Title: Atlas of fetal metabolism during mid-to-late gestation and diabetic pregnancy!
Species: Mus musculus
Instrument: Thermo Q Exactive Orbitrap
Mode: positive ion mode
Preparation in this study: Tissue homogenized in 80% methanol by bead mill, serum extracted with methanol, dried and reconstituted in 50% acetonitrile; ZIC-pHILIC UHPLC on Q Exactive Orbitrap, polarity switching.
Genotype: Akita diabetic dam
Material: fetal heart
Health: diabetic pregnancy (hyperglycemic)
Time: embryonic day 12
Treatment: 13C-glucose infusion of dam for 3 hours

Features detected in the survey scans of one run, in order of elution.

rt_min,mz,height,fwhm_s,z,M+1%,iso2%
3.79,135.0664,1.7e4,41,-,-,-
3.79,352.1226,1.2e4,32,-,-,-
3.79,110.0714,9.2e3,22,-,-,-
3.84,271.2734,1.5e5,26,1,15,-
3.84,111.0553,9.1e4,115,-,-,-
3.84,212.1271,6.7e4,65,-,-,-
3.84,361.1380,5.3e4,48,-,-,-
3.84,166.0773,4.0e4,32,-,-,-
3.84,228.2679,2.9e4,42,-,-,-
3.84,141.0655,2.5e4,45,-,-,-
3.84,210.1333,2.5e4,39,-,-,-
3.84,136.0480,2.4e4,29,-,-,-
3.84,212.1771,2.3e4,32,-,-,-
3.84,328.1379,2.3e4,57,-,-,-
3.84,134.0720,2.0e4,38,-,-,-
3.84,198.0427,1.8e4,26,-,-,-
3.84,413.1007,1.6e4,23,-,-,-
3.84,322.1014,1.5e4,32,-,-,-
3.84,253.0923,1.5e4,58,-,-,-
3.84,114.0703,1.4e4,13,-,-,-
3.84,114.0795,1.4e4,26,-,-,-
3.84,246.0966,1.4e4,29,-,-,-
3.84,182.0477,1.4e4,38,-,-,-
3.84,229.2349,1.4e4,35,-,-,-
3.84,227.2111,1.4e4,61,-,-,-
3.89,166.0724,1.6e5,39,-,-,-
3.89,212.1049,7.1e4,35,-,-,-
3.89,313.1745,5.6e4,296,-,-,-
3.89,128.0705,4.1e4,106,-,-,-
3.89,325.1528,3.9e4,32,-,-,-
3.89,237.0860,3.1e4,16,-,-,-
3.89,202.0139,3.1e4,35,-,-,-
3.89,385.1955,3.0e4,32,-,-,-
3.89,181.0522,2.4e4,29,-,-,-
3.89,115.0632,2.1e4,32,-,-,-
3.89,152.0373,1.9e4,32,-,-,-
3.89,117.0658,1.8e4,42,-,-,-
3.89,276.1432,1.7e4,38,-,-,-
3.89,178.0351,1.6e4,83,-,-,-
3.89,259.0777,1.6e4,32,-,-,-
3.89,223.9955,1.3e4,19,-,-,-
3.89,225.1225,1.3e4,35,-,-,-
3.89,383.2030,1.1e4,36,-,-,-
3.95,294.1536,1.1e5,26,1,23,18
3.95,166.0931,8.8e4,26,-,-,-
3.95,166.1428,7.0e4,23,-,-,-
3.95,166.0917,5.3e4,26,-,-,-
3.95,166.0964,4.7e4,76,-,-,-
3.95,300.1736,4.0e4,26,-,-,-
3.95,199.1561,3.7e4,20,-,-,-
3.95,131.0489,3.2e4,20,-,-,-
3.95,118.0651,2.7e4,23,-,-,-
3.95,171.1374,2.4e4,119,-,-,-
3.95,345.1099,2.3e4,16,-,-,-
3.95,331.1639,2.2e4,13,-,-,-
3.95,336.1915,2.2e4,70,-,-,-
3.95,171.0759,2.1e4,61,-,-,-
3.95,254.1225,1.8e4,29,-,-,-
3.95,272.1491,1.0e4,38,-,-,-
4.00,226.0815,1.5e5,36,1,12,-
4.00,332.1690,9.1e4,20,-,-,-
4.00,212.0838,7.9e4,128,-,-,-
4.00,167.0829,5.3e4,23,-,-,-
4.00,404.2165,4.8e4,23,1,38,-
4.00,103.0544,4.5e4,20,-,-,-
4.00,526.2169,4.0e4,20,-,-,-
4.00,188.0675,3.9e4,20,-,-,-
4.00,149.0594,3.8e4,26,-,-,-
4.00,216.1226,3.8e4,23,-,-,-
4.00,421.1364,3.1e4,26,-,-,-
4.00,149.0804,3.1e4,39,-,-,-
4.00,190.0858,2.6e4,26,-,-,-
4.00,193.1331,2.5e4,201,-,-,-
4.00,207.1123,1.9e4,13,-,-,-
4.00,258.1534,1.3e4,32,-,-,-
4.00,158.0960,1.2e4,51,-,-,-
4.00,131.0701,1.2e4,19,-,-,-
4.00,201.0864,1.1e4,33,-,-,-
4.05,114.0550,1.6e5,32,1,13,-
4.05,210.0497,8.9e4,29,-,-,-
4.05,298.1135,8.3e4,42,-,-,-
4.05,166.0606,7.1e4,23,-,-,-
4.05,212.0861,6.9e4,93,-,-,-
4.05,329.0830,5.5e4,36,-,-,-
4.05,166.0274,4.9e4,16,-,-,-
4.05,324.1277,4.2e4,42,-,-,-
4.05,781.2533,4.1e4,26,1,49,-
4.05,166.1153,3.3e4,20,-,-,-
4.05,212.1367,2.6e4,109,-,-,-
4.05,198.1330,2.4e4,29,-,-,-
4.05,248.0632,1.9e4,29,-,-,-
4.05,201.1229,1.7e4,68,-,-,-
4.05,167.0752,1.4e4,29,-,-,-
4.05,91.0539,1.4e4,23,-,-,-
4.05,450.1885,1.1e4,32,-,-,-
4.11,164.0372,1.3e5,39,-,-,-
4.11,573.1720,5.6e4,42,-,-,-
4.11,212.1144,3.8e4,46,-,-,-
4.11,200.1276,3.3e4,46,-,-,-
4.11,478.1450,3.1e4,33,-,-,-
4.11,212.1084,2.9e4,71,-,-,-
4.11,319.1388,2.7e4,39,-,-,-
4.11,148.1329,2.1e4,16,-,-,-
4.11,212.0499,1.6e4,36,-,-,-
4.11,434.3328,1.5e4,150,-,-,-
4.11,100.0395,1.4e4,20,-,-,-
4.11,595.1530,1.3e4,29,-,-,-
4.11,232.1285,1.2e4,33,-,-,-
4.17,159.0623,1.1e5,23,-,-,-
4.17,258.0802,5.8e4,29,-,-,-
4.17,252.1241,5.3e4,23,-,-,-
4.17,139.0975,4.5e4,20,-,-,-
4.17,168.0939,4.1e4,39,-,-,-
4.17,400.1598,3.7e4,29,-,-,-
4.17,270.1537,3.7e4,36,-,-,-
4.17,303.1205,3.5e4,20,-,-,-
4.17,205.0467,2.6e4,26,-,-,-
4.17,255.1339,2.5e4,20,-,-,-
4.17,330.0584,2.3e4,36,-,-,-
4.17,302.1587,2.2e4,23,-,-,-
4.17,328.1760,2.2e4,20,-,-,-
4.17,280.1431,2.0e4,13,-,-,-
4.17,263.1092,2.0e4,33,-,-,-
4.17,339.6197,1.7e4,77,-,-,-
4.17,251.1275,1.5e4,16,-,-,-
4.17,594.2067,1.5e4,23,-,-,-
4.22,298.1658,1.1e5,23,-,-,-
4.22,281.1393,8.8e4,23,-,-,-
4.22,101.0599,5.5e4,26,-,-,-
4.22,302.1237,5.2e4,20,-,-,-
4.22,227.1382,4.6e4,46,-,-,-
4.22,384.0665,3.6e4,42,-,-,-
4.22,297.1697,2.1e4,17,-,-,-
4.22,384.2021,1.9e4,17,-,-,-
4.22,83.0496,1.8e4,13,-,-,-
4.22,237.1129,1.4e4,13,-,-,-
4.27,254.1396,3.5e4,23,-,-,-
4.27,100.1122,1.6e4,90,-,-,-
4.27,137.0264,1.6e4,19,-,-,-
4.27,281.2325,1.4e4,13,-,-,-
4.27,461.1368,1.1e4,23,-,-,-
4.27,485.2879,1.1e4,20,-,-,-
4.32,356.1533,1.8e4,20,-,-,-
4.32,241.1120,1.2e4,23,-,-,-
4.38,193.0943,1.8e5,77,-,-,-
4.38,159.0273,1.7e5,29,-,-,-
4.38,168.0763,1.3e5,32,-,-,-
4.38,174.0756,1.2e5,46,1,12,-
4.38,298.1848,1.1e5,23,1,15,-
4.38,268.1744,7.6e4,20,-,-,-
4.38,175.0012,5.0e4,26,-,-,-
4.38,129.1022,4.3e4,20,-,-,-
4.38,412.2332,3.8e4,23,-,-,-
4.38,176.0653,3.8e4,20,-,-,-
4.38,212.0808,3.8e4,81,-,-,-
4.38,350.1433,3.7e4,32,-,-,-
4.38,138.0426,2.6e4,26,-,-,-
4.38,231.1072,2.5e4,36,-,-,-
4.38,438.1953,2.1e4,13,-,-,-
4.38,252.0478,2.1e4,109,-,-,-
4.38,370.1141,1.7e4,20,-,-,-
4.38,183.0412,1.5e4,29,-,-,-
4.38,492.2324,1.4e4,17,-,-,-
4.38,372.1478,1.4e4,17,-,-,-
4.38,258.0941,1.3e4,13,-,-,-
4.44,132.1189,1.4e5,29,-,-,-
4.44,132.1068,1.4e5,42,-,-,-
4.44,130.0497,1.3e5,52,1,10,-
4.44,132.0974,1.1e5,39,-,-,-
4.44,132.0607,9.8e4,29,-,-,-
4.44,132.1418,9.3e4,35,-,-,-
4.44,231.0733,9.2e4,32,-,-,-
4.44,200.2368,9.0e4,39,1,17,-
4.44,222.1068,7.4e4,35,-,-,-
4.44,217.0676,6.1e4,32,-,-,-
4.44,192.0649,5.7e4,29,-,-,-
4.44,132.0948,5.6e4,39,-,-,-
4.44,420.1782,4.2e4,23,-,-,-
4.44,204.0440,4.1e4,39,-,-,-
4.44,344.1918,4.0e4,52,-,-,-
4.44,161.0917,3.6e4,32,-,-,-
4.44,312.1099,2.7e4,39,-,-,-
4.44,197.9802,2.6e4,26,-,-,-
4.44,136.0753,2.2e4,55,-,-,-
4.44,307.1501,2.1e4,29,-,-,-
4.44,253.1284,2.1e4,42,-,-,-
4.44,307.0924,2.0e4,26,-,-,-
4.44,175.9983,1.5e4,13,-,-,-
4.44,186.2211,1.5e4,58,-,-,-
4.44,290.2679,1.1e4,39,-,-,-
4.49,240.1082,1.0e5,35,-,-,-
4.49,197.1127,9.3e4,19,-,-,-
4.49,76.0761,8.4e4,32,-,-,-
4.49,241.0787,5.4e4,35,-,-,-
4.49,205.1189,5.4e4,26,-,-,-
4.49,132.0917,4.7e4,26,-,-,-
4.49,163.0789,4.2e4,26,-,-,-
4.49,132.1223,3.5e4,39,-,-,-
4.49,164.0824,3.1e4,29,-,-,-
4.49,387.0852,2.0e4,23,-,-,-
